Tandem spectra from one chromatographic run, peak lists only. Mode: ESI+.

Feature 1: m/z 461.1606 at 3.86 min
pk 206.0706 0.182
pk 207.0558 0.031
pk 236.1243 1.000
pk 237.1287 0.160
pk 238.0884 0.070
pk 243.0550 0.053
pk 246.0642 0.091
pk 247.0925 0.065
pk 251.0422 0.034
pk 252.0919 0.053

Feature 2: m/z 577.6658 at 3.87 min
pk 206.0713 0.592
pk 207.0538 0.939
pk 224.0813 1.000
pk 243.0554 0.686
pk 251.0408 0.567
pk 252.0608 0.440
pk 262.0289 0.175
pk 286.0562 0.811
pk 296.0096 0.258
pk 491.1209 0.580

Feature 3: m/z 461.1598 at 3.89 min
pk 206.0703 0.189
pk 207.0548 0.043
pk 236.1243 1.000
pk 237.1268 0.174
pk 238.0873 0.090
pk 243.0534 0.032
pk 246.0649 0.085
pk 247.0697 0.034
pk 247.0912 0.083
pk 252.0921 0.031

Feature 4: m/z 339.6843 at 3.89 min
pk 204.1137 0.041
pk 206.0711 0.056
pk 208.0977 0.059
pk 211.1198 0.132
pk 213.1214 0.049
pk 233.1158 1.000
pk 242.1212 0.560
pk 243.1255 0.058
pk 252.0902 0.147
pk 270.0999 0.079

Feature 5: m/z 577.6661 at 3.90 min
pk 206.0710 0.468
pk 207.0546 0.863
pk 224.0818 1.000
pk 243.0553 0.733
pk 251.0406 0.732
pk 252.0599 0.577
pk 286.0562 0.590
pk 355.0926 0.123
pk 471.1104 0.221
pk 491.1205 0.539

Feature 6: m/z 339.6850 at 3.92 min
pk 160.9885 0.044
pk 213.1187 0.074
pk 220.1282 0.049
pk 229.1317 0.050
pk 233.1163 1.000
pk 234.1193 0.094
pk 242.1229 0.503
pk 243.1287 0.064
pk 252.0910 0.161
pk 270.0996 0.122

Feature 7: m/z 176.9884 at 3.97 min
pk 58.9897 0.290
pk 68.9925 0.181
pk 76.9985 0.252
pk 97.9945 0.978
pk 98.9753 1.000
pk 101.0031 0.283
pk 106.9996 0.969
pk 107.9904 0.254
pk 116.0057 0.710
pk 118.9506 0.203

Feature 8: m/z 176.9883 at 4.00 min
pk 58.9881 0.474
pk 76.9990 0.352
pk 86.0036 0.252
pk 97.9953 0.723
pk 98.9766 0.708
pk 98.9949 0.276
pk 101.0047 0.532
pk 106.9996 1.000
pk 116.0041 0.435
pk 146.0057 0.252

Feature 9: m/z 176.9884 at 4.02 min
pk 58.9880 0.564
pk 72.9914 0.278
pk 76.9991 0.249
pk 90.9857 0.278
pk 97.9950 0.922
pk 98.9754 1.000
pk 101.0039 0.609
pk 107.0001 0.793
pk 116.0059 0.573
pk 137.0020 0.300

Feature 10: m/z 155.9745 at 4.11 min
pk 58.9874 0.029
pk 61.0140 0.036
pk 63.9990 0.170
pk 67.9964 0.080
pk 72.9909 0.045
pk 79.0216 1.000
pk 86.0064 0.036
pk 98.9850 0.063
pk 125.0095 0.043
pk 150.9511 0.034

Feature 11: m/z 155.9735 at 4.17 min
pk 58.9862 0.016
pk 61.0128 0.033
pk 62.9916 0.048
pk 63.9989 0.250
pk 72.9377 0.017
pk 72.9898 0.043
pk 76.9984 0.054
pk 79.0216 1.000
pk 102.9521 0.019
pk 110.0716 0.020

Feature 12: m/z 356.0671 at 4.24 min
pk 179.0593 0.177
pk 207.0548 1.000
pk 208.0583 0.126
pk 219.0211 0.428
pk 220.0248 0.077
pk 237.0332 0.107
pk 244.0382 0.244
pk 245.0416 0.082
pk 253.0414 0.135
pk 263.0169 0.075

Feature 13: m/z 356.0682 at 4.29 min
pk 179.0613 0.310
pk 207.0542 1.000
pk 208.0577 0.165
pk 219.0225 0.904
pk 225.0660 0.107
pk 237.0330 0.209
pk 244.0386 0.468
pk 253.0432 0.373
pk 255.0460 0.147
pk 263.0151 0.114

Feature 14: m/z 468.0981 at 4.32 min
pk 207.0542 0.207
pk 208.0570 0.031
pk 219.0230 0.122
pk 225.0651 0.120
pk 237.0335 0.067
pk 244.0379 0.182
pk 247.0469 1.000
pk 248.0517 0.030
pk 253.0443 0.193
pk 263.0127 0.058

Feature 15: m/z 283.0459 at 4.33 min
pk 179.0587 0.797
pk 180.0632 0.160
pk 181.0749 0.112
pk 207.0551 0.896
pk 208.0567 0.179
pk 219.0219 1.000
pk 237.0333 0.346
pk 244.0389 0.144
pk 253.0444 0.200
pk 255.0422 0.120

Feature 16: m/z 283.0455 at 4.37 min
pk 179.0597 0.907
pk 181.0746 0.177
pk 207.0538 1.000
pk 208.0566 0.196
pk 219.0223 0.912
pk 225.0635 0.145
pk 237.0319 0.404
pk 244.0401 0.263
pk 253.0478 0.174
pk 263.0108 0.197

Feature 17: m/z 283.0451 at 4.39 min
pk 179.0601 0.808
pk 207.0546 0.903
pk 219.0233 1.000
pk 220.0236 0.239
pk 225.0667 0.099
pk 228.0770 0.095
pk 237.0339 0.290
pk 244.0376 0.102
pk 255.0434 0.117
pk 263.0108 0.126

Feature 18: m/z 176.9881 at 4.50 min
pk 58.9893 0.213
pk 67.9935 0.342
pk 97.9951 0.634
pk 98.9764 0.693
pk 98.9929 0.256
pk 101.0025 1.000
pk 102.9518 0.160
pk 106.9991 0.554
pk 108.9954 0.200
pk 116.0041 0.276

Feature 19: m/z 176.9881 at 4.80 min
pk 67.9949 0.277
pk 79.0222 0.313
pk 97.9938 0.319
pk 98.9746 1.000
pk 101.0034 0.496
pk 107.0008 0.506
pk 116.0075 0.313
pk 153.0214 0.859
pk 167.0360 0.504
pk 171.0340 0.324

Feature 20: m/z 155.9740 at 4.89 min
pk 58.9872 0.024
pk 61.0102 0.033
pk 63.9984 0.179
pk 77.0021 0.023
pk 79.0215 1.000
pk 90.9804 0.022
pk 97.9950 0.039
pk 107.0008 0.033
pk 116.0070 0.032
pk 142.9514 0.028

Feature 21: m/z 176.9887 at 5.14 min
pk 67.9928 0.341
pk 69.9911 0.121
pk 72.9894 0.176
pk 76.9977 0.190
pk 97.9944 0.778
pk 98.9749 1.000
pk 101.0033 0.519
pk 106.9999 0.470
pk 116.0054 0.332
pk 146.0129 0.148

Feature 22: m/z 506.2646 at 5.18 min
pk 225.1021 0.021
pk 249.0894 0.021
pk 251.0809 1.000
pk 252.0835 0.152
pk 352.1275 0.210
pk 353.1345 0.075
pk 379.2394 0.113
pk 405.2160 0.033
pk 504.2531 0.041
pk 506.2645 0.047

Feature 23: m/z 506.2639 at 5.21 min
pk 251.0801 1.000
pk 252.0841 0.132
pk 266.1519 0.044
pk 352.1273 0.163
pk 353.1310 0.043
pk 379.2396 0.071
pk 380.2405 0.045
pk 405.2181 0.043
pk 504.2473 0.032
pk 506.2663 0.052

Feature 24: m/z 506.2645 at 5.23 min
pk 244.1682 0.033
pk 249.0881 0.030
pk 251.0804 1.000
pk 252.0838 0.191
pk 266.1508 0.219
pk 352.1289 0.167
pk 353.1330 0.052
pk 379.2369 0.085
pk 380.2434 0.058
pk 506.2633 0.031

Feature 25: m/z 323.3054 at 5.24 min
pk 72.0809 0.054
pk 121.1006 0.024
pk 135.1149 0.020
pk 159.0687 0.029
pk 168.9158 0.034
pk 244.1682 1.000
pk 245.1717 0.219
pk 246.9312 0.031
pk 306.2766 0.122
pk 323.3064 0.055

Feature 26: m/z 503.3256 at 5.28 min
pk 244.1684 1.000
pk 245.1717 0.169
pk 246.1754 0.013
pk 251.0803 0.015
pk 260.1633 0.805
pk 261.1666 0.128
pk 262.1697 0.011

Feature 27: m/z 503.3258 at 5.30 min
pk 244.1683 1.000
pk 245.1716 0.151
pk 246.1757 0.012
pk 251.0800 0.014
pk 260.1631 0.815
pk 261.1663 0.129
pk 262.1695 0.011

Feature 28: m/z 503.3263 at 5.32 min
pk 244.1686 1.000
pk 245.1718 0.158
pk 246.1752 0.010
pk 251.0807 0.018
pk 260.1635 0.785
pk 261.1665 0.120
pk 262.1702 0.010

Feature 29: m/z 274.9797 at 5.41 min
pk 98.9762 0.059
pk 167.0605 0.204
pk 168.0680 0.617
pk 169.0760 0.054
pk 195.0563 0.102
pk 196.0628 0.078
pk 197.0689 0.130
pk 246.9857 0.159
pk 248.9843 0.114
pk 274.9810 1.000

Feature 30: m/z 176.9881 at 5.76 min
pk 72.9887 0.215
pk 76.9999 0.137
pk 85.9992 0.175
pk 97.9952 0.253
pk 98.9752 1.000
pk 101.0029 0.406
pk 107.0003 0.532
pk 118.9608 0.151
pk 121.0284 0.137
pk 136.9997 0.164

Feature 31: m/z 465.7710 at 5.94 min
pk 169.0790 0.038
pk 178.0822 0.022
pk 205.0853 0.064
pk 214.0912 0.027
pk 219.1006 0.123
pk 228.1053 0.069
pk 317.1740 1.000
pk 317.6755 0.433
pk 318.1766 0.098
pk 336.1481 0.022

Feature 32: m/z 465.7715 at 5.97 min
pk 169.0793 0.039
pk 182.0120 0.030
pk 205.0845 0.061
pk 214.0919 0.029
pk 219.1013 0.151
pk 228.1053 0.088
pk 317.1742 1.000
pk 317.6755 0.406
pk 318.1775 0.092
pk 336.1499 0.027

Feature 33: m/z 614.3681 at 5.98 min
pk 317.1742 0.331
pk 317.6757 0.124
pk 318.1765 0.032
pk 320.1826 1.000
pk 321.1859 0.090

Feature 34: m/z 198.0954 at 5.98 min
pk 93.0356 0.055
pk 98.9754 0.462
pk 116.9858 0.058
pk 142.0665 0.059
pk 142.9556 0.054
pk 144.9508 0.071
pk 168.0666 0.169
pk 169.0754 1.000
pk 170.0749 0.057
pk 179.0589 0.380

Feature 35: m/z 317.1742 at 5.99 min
pk 102.0542 0.719
pk 155.1441 0.531
pk 176.9889 0.346
pk 182.0136 0.394
pk 187.0912 0.644
pk 197.1517 1.000
pk 198.1568 0.599
pk 219.1033 0.599
pk 228.1046 0.349
pk 317.1739 0.609

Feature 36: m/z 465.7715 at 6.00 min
pk 187.0902 0.046
pk 214.0891 0.067
pk 219.1015 0.110
pk 228.1040 0.050
pk 288.1740 0.048
pk 317.1739 1.000
pk 317.6762 0.460
pk 318.1794 0.141
pk 319.1728 0.049
pk 336.1479 0.044

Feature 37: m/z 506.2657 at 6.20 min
pk 225.1015 0.057
pk 251.0807 1.000
pk 252.0848 0.291
pk 352.1318 0.303
pk 361.2284 0.036
pk 365.2255 0.047
pk 379.2359 0.079
pk 380.2441 0.164
pk 405.2156 0.239
pk 406.2179 0.056

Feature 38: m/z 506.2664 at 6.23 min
pk 225.0999 0.067
pk 251.0811 1.000
pk 252.0861 0.176
pk 317.1472 0.090
pk 352.1280 0.352
pk 353.1325 0.080
pk 380.2441 0.119
pk 395.1578 0.058
pk 405.2172 0.311
pk 506.2658 0.081

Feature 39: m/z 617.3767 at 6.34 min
pk 111.0440 0.015
pk 111.0890 0.023
pk 136.0748 0.012
pk 260.1642 0.025
pk 320.1826 1.000
pk 321.1853 0.219
pk 322.1897 0.020
pk 348.9882 0.012
pk 353.9526 0.016
pk 540.0113 0.026

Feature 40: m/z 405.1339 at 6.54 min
pk 181.0807 0.013
pk 197.0687 0.260
pk 198.0735 0.051
pk 209.0703 1.000
pk 210.0723 0.156
pk 211.0741 0.016
pk 387.1221 0.039
pk 388.1270 0.016
pk 405.1338 0.089

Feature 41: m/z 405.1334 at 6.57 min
pk 181.0762 0.018
pk 197.0693 0.242
pk 198.0737 0.022
pk 209.0690 1.000
pk 210.0721 0.101
pk 211.0772 0.014
pk 387.1226 0.064
pk 388.1251 0.022
pk 405.1337 0.038

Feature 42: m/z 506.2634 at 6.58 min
pk 225.1042 0.114
pk 251.0808 1.000
pk 252.0859 0.282
pk 352.1298 0.370
pk 353.1344 0.180
pk 379.2359 0.140
pk 380.2425 0.131
pk 381.2502 0.091
pk 405.2192 0.178
pk 406.2247 0.094

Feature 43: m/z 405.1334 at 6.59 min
pk 197.0694 0.261
pk 198.0746 0.041
pk 199.0777 0.016
pk 209.0694 1.000
pk 210.0739 0.134
pk 211.0771 0.022
pk 387.1241 0.064
pk 388.1284 0.022
pk 405.1329 0.070

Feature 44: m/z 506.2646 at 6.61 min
pk 153.1271 0.085
pk 171.1384 0.085
pk 225.0995 0.152
pk 251.0798 1.000
pk 252.0846 0.316
pk 352.1271 0.234
pk 379.2380 0.094
pk 380.2423 0.112
pk 405.2178 0.116
pk 433.4133 0.126

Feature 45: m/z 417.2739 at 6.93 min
pk 74.0237 0.045
pk 102.0548 0.471
pk 127.1123 0.025
pk 152.0312 0.030
pk 159.0677 0.035
pk 162.0523 0.032
pk 216.1474 0.025
pk 260.1636 1.000
pk 261.1676 0.215
pk 262.1706 0.029

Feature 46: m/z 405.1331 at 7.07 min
pk 197.0688 0.168
pk 209.0701 1.000
pk 210.0729 0.119
pk 287.0827 0.085
pk 312.0771 0.052
pk 313.0779 0.038
pk 325.1643 0.041
pk 387.1245 0.169
pk 388.1292 0.117
pk 405.1341 0.476

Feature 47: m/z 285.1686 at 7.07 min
pk 104.9803 0.135
pk 118.9974 0.177
pk 121.0131 1.000
pk 122.0149 0.088
pk 137.0085 0.346
pk 138.0105 0.066
pk 181.0161 0.059
pk 182.0618 0.067
pk 186.0517 0.064
pk 203.0919 0.094

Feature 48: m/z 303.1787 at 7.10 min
pk 89.0625 0.037
pk 118.9984 0.057
pk 121.0142 1.000
pk 122.0129 0.055
pk 123.0103 0.091
pk 135.0826 0.049
pk 137.0088 0.204
pk 203.0920 0.260
pk 221.1017 0.057
pk 285.1681 0.077

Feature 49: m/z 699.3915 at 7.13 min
pk 184.0728 0.878
pk 211.1298 0.070
pk 315.1057 0.199
pk 333.1170 0.058
pk 407.2761 0.332
pk 408.2777 0.067
pk 503.2445 0.096
pk 504.2547 0.045
pk 553.3334 0.117
pk 699.3921 1.000

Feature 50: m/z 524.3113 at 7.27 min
pk 129.0538 0.133
pk 135.1172 0.177
pk 153.1282 0.449
pk 169.0457 0.139
pk 171.1373 0.330
pk 187.0573 0.090
pk 211.1301 0.644
pk 357.1884 0.775
pk 381.2604 1.000
pk 382.2647 0.128

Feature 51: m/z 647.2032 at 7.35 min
pk 260.1638 0.857
pk 387.0458 0.246
pk 388.0438 0.381
pk 405.0550 0.171
pk 406.0527 0.166
pk 557.1040 0.190
pk 558.1096 0.391
pk 560.1072 0.161
pk 645.2036 0.714
pk 647.2037 1.000

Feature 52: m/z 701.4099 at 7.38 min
pk 184.0724 1.000
pk 315.1055 0.173
pk 333.1143 0.033
pk 409.2928 0.235
pk 410.2956 0.072
pk 503.2479 0.073
pk 531.2816 0.043
pk 555.3519 0.097
pk 556.3571 0.045
pk 701.4070 0.946

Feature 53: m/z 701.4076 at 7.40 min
pk 184.0722 1.000
pk 185.0767 0.036
pk 315.1043 0.144
pk 316.1083 0.034
pk 409.2906 0.169
pk 410.2989 0.030
pk 503.2455 0.070
pk 555.3523 0.088
pk 556.3551 0.025
pk 701.4066 0.640

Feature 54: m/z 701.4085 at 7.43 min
pk 184.0723 0.895
pk 211.1308 0.046
pk 315.1042 0.197
pk 409.2910 0.234
pk 410.2942 0.059
pk 503.2449 0.067
pk 531.2753 0.034
pk 555.3512 0.073
pk 556.3511 0.042
pk 701.4076 1.000

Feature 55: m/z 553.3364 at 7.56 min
pk 209.1142 0.110
pk 211.1294 0.241
pk 237.1466 0.401
pk 297.2423 0.119
pk 307.1093 0.113
pk 358.2010 0.123
pk 363.1713 0.470
pk 407.2762 0.586
pk 408.2773 0.122
pk 553.3341 1.000

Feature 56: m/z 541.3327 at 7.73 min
pk 184.0726 0.057
pk 185.0865 0.028
pk 207.9634 0.028
pk 211.1303 0.158
pk 260.1642 0.049
pk 262.1798 0.028
pk 350.1174 0.030
pk 357.1889 0.059
pk 395.2768 0.053
pk 541.3333 1.000

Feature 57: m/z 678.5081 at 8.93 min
pk 95.0838 0.043
pk 123.1173 0.048
pk 125.1328 0.050
pk 151.1475 0.044
pk 184.0728 0.049
pk 207.2124 0.044
pk 299.2599 0.071
pk 523.4725 1.000
pk 524.4774 0.483
pk 525.4766 0.156

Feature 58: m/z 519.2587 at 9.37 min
pk 138.0631 0.038
pk 175.0820 0.047
pk 221.1100 0.036
pk 223.1772 0.039
pk 260.1640 1.000
pk 261.1682 0.182
pk 262.1693 0.123
pk 349.3198 0.038
pk 517.3719 0.046
pk 519.2595 0.842

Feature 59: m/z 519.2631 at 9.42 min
pk 159.0720 0.041
pk 179.0711 0.063
pk 180.1685 0.043
pk 200.1116 0.045
pk 258.8797 0.067
pk 260.1641 0.961
pk 261.1667 0.337
pk 328.2542 0.052
pk 519.2617 1.000

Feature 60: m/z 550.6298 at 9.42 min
pk 165.0948 0.034
pk 184.0732 0.032
pk 191.0718 0.032
pk 264.2701 0.032
pk 307.1067 0.172
pk 363.1741 0.167
pk 393.2552 0.030
pk 419.2349 0.125
pk 473.3632 0.038
pk 550.6291 1.000

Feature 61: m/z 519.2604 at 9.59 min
pk 162.9731 0.033
pk 175.0634 0.027
pk 176.9807 0.029
pk 251.1237 0.030
pk 260.1626 1.000
pk 261.1667 0.190
pk 271.1542 0.038
pk 311.2538 0.028
pk 479.2715 0.029
pk 519.2601 0.904

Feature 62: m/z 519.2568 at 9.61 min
pk 151.0790 0.028
pk 181.0751 0.025
pk 194.1184 0.024
pk 260.1617 0.630
pk 261.1642 0.199
pk 381.1864 0.026
pk 519.2607 1.000

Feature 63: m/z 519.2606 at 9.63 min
pk 97.1014 0.039
pk 183.0273 0.041
pk 217.1554 0.034
pk 258.2714 0.036
pk 260.1633 0.759
pk 261.1677 0.115
pk 262.1727 0.068
pk 311.1010 0.037
pk 517.3643 0.042
pk 519.2589 1.000

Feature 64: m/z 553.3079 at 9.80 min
pk 171.1345 0.036
pk 251.0470 0.103
pk 307.1086 0.203
pk 363.1708 0.221
pk 364.1777 0.132
pk 419.2344 0.083
pk 550.6274 0.140
pk 551.3938 0.072
pk 551.6323 0.474
pk 553.3043 1.000

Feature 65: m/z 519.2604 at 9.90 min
pk 218.0889 0.018
pk 260.1632 0.473
pk 261.1667 0.082
pk 263.1976 0.017
pk 347.1809 0.020
pk 389.2639 0.019
pk 517.3687 0.019
pk 517.4478 0.018
pk 519.2609 1.000

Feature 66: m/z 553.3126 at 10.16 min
pk 251.0489 0.243
pk 252.0489 0.196
pk 307.1093 0.646
pk 363.1739 1.000
pk 364.1734 0.265
pk 419.2359 0.424
pk 420.2380 0.149
pk 475.2999 0.182
pk 476.2966 0.099
pk 551.6369 0.332

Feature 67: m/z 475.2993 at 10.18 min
pk 251.0457 0.864
pk 252.0481 0.091
pk 296.9165 0.123
pk 307.1110 0.665
pk 308.1139 0.225
pk 328.9060 0.124
pk 363.1721 1.000
pk 364.1775 0.192
pk 419.2348 0.104
pk 473.3413 0.090

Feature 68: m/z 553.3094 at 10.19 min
pk 251.0471 0.143
pk 260.1653 0.072
pk 307.1103 0.403
pk 308.1103 0.083
pk 363.1716 1.000
pk 364.1752 0.192
pk 419.2351 0.370
pk 420.2311 0.060
pk 475.2969 0.096
pk 551.6325 0.328

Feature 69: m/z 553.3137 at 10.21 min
pk 251.0444 0.159
pk 260.1686 0.122
pk 307.1096 0.330
pk 308.1090 0.132
pk 363.1723 1.000
pk 364.1707 0.261
pk 419.2341 0.332
pk 420.2405 0.105
pk 475.2967 0.177
pk 551.6323 0.412

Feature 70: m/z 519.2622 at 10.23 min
pk 97.0659 0.038
pk 138.0819 0.041
pk 143.1106 0.038
pk 260.1674 0.155
pk 261.1634 0.056
pk 308.1157 0.057
pk 363.1718 0.043
pk 364.1793 0.075
pk 375.2403 0.048
pk 519.2591 1.000

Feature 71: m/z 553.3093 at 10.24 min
pk 251.0465 0.274
pk 307.1083 0.499
pk 308.1143 0.085
pk 363.1721 1.000
pk 364.1741 0.215
pk 419.2362 0.494
pk 420.2334 0.078
pk 475.3103 0.072
pk 551.6298 0.267
pk 553.3036 0.132

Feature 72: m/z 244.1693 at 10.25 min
pk 106.0660 0.032
pk 145.0531 0.036
pk 159.0684 0.428
pk 160.0702 0.037
pk 172.0753 0.283
pk 173.0818 0.035
pk 176.1167 0.036
pk 185.0759 0.045
pk 244.1673 1.000

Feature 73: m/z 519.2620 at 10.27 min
pk 206.1624 0.046
pk 260.1649 0.086
pk 280.2578 0.049
pk 285.2013 0.047
pk 308.1075 0.063
pk 363.1670 0.070
pk 364.1730 0.112
pk 366.1972 0.058
pk 517.3718 0.110
pk 519.2623 1.000

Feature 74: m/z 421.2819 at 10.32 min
pk 149.0225 0.097
pk 223.0888 0.098
pk 251.0798 1.000
pk 252.0852 0.127
pk 308.1511 0.204
pk 309.1535 0.167
pk 321.1548 0.229
pk 350.1985 0.330
pk 351.1962 0.106
pk 421.2858 0.200

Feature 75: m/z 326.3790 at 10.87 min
pk 111.0458 0.049
pk 134.0601 0.050
pk 135.0846 0.105
pk 186.2180 0.105
pk 308.2924 0.060
pk 326.3771 1.000

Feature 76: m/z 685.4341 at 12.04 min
pk 267.1234 0.017
pk 293.0850 0.017
pk 293.1308 0.018
pk 295.1531 0.020
pk 315.1663 0.020
pk 365.1856 0.016
pk 685.4374 1.000

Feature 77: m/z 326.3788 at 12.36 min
pk 85.1010 0.063
pk 103.0131 0.060
pk 186.2204 0.260
pk 206.1247 0.055
pk 227.0950 0.063
pk 326.3769 1.000

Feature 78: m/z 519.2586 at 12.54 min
pk 123.0424 0.018
pk 137.0975 0.016
pk 197.0806 0.018
pk 211.0903 0.015
pk 243.1438 0.023
pk 257.0293 0.018
pk 260.1636 0.044
pk 421.1783 0.015
pk 517.3701 0.017
pk 519.2605 1.000

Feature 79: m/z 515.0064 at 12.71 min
pk 104.9921 0.543
pk 186.9938 1.000
pk 187.9983 0.049
pk 268.9969 0.469
pk 270.0004 0.039

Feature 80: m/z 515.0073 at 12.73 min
pk 104.9922 0.611
pk 186.9942 1.000
pk 187.9977 0.048
pk 268.9969 0.417
pk 270.0023 0.022

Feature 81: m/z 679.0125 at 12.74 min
pk 104.9921 0.135
pk 186.9942 0.469
pk 187.9997 0.037
pk 228.9825 0.018
pk 268.9971 1.000
pk 270.0006 0.086
pk 351.0003 0.039
pk 433.0053 0.141
pk 434.0074 0.015
pk 515.0091 0.019

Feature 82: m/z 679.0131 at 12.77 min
pk 104.9920 0.120
pk 186.9945 0.472
pk 187.9989 0.030
pk 228.9872 0.017
pk 244.9534 0.020
pk 268.9968 1.000
pk 270.0000 0.053
pk 351.0003 0.049
pk 352.0038 0.017
pk 433.0041 0.124

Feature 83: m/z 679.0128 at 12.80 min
pk 104.9926 0.107
pk 146.9796 0.015
pk 186.9939 0.539
pk 187.9983 0.019
pk 268.9968 1.000
pk 270.0015 0.056
pk 271.0011 0.020
pk 351.0004 0.068
pk 433.0037 0.134
pk 515.0067 0.030

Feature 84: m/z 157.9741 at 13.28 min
pk 63.9980 0.129
pk 76.9303 0.041
pk 79.0221 1.000
pk 80.0275 0.039
pk 98.9747 0.312
pk 116.9712 0.070
pk 126.9677 0.042
pk 131.8946 0.047
pk 141.9715 0.047
pk 144.9529 0.074

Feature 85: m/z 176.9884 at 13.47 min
pk 91.0555 0.097
pk 93.0342 0.070
pk 97.9942 0.164
pk 98.9760 1.000
pk 99.9693 0.067
pk 101.0025 0.112
pk 110.9761 0.086
pk 116.0022 0.061
pk 127.0208 0.072
pk 139.0120 0.095

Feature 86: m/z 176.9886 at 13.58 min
pk 58.9892 0.048
pk 66.9664 0.032
pk 97.9941 0.106
pk 98.9759 1.000
pk 99.9786 0.045
pk 100.9790 0.036
pk 107.0002 0.160
pk 116.0074 0.044
pk 116.9878 0.062
pk 134.9807 0.036

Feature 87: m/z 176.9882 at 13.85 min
pk 58.9898 0.039
pk 72.9926 0.037
pk 97.9943 0.079
pk 98.9754 1.000
pk 107.0018 0.104
pk 108.9701 0.063
pk 116.9851 0.107
pk 137.0000 0.038
pk 139.9342 0.052
pk 146.9975 0.037

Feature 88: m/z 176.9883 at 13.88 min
pk 58.9883 0.189
pk 70.0084 0.068
pk 79.0209 0.069
pk 92.0545 0.060
pk 98.9753 1.000
pk 107.0034 0.120
pk 116.0037 0.089
pk 137.9237 0.082
pk 144.9926 0.066
pk 162.9193 0.066

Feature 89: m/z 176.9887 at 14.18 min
pk 58.9879 0.061
pk 67.9939 0.130
pk 81.9970 0.042
pk 91.0541 0.042
pk 97.9675 0.048
pk 98.9757 1.000
pk 107.0010 0.143
pk 110.9526 0.076
pk 137.0036 0.070
pk 146.9555 0.044

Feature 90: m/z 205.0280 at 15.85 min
pk 98.0004 0.097
pk 101.0170 0.127
pk 102.9962 0.167
pk 104.9937 0.090
pk 119.0433 0.074
pk 121.0105 0.180
pk 144.9395 0.060
pk 145.0080 1.000
pk 147.0206 0.058
pk 163.0189 0.246

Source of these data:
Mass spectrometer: impact
Preparation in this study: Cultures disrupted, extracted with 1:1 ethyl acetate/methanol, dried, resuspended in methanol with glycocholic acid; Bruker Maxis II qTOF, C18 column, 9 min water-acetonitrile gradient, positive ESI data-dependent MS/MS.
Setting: static 24-well plate, 37 C
Time: 72 h
Run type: standard
Material: PA mix standards: phenazines, quinolones, homoserine lactones, rhamnolipids
Title: Artificial Sputum Medium Formulation Impacts Psuedomonas aeruginosa Chemotype
MassIVE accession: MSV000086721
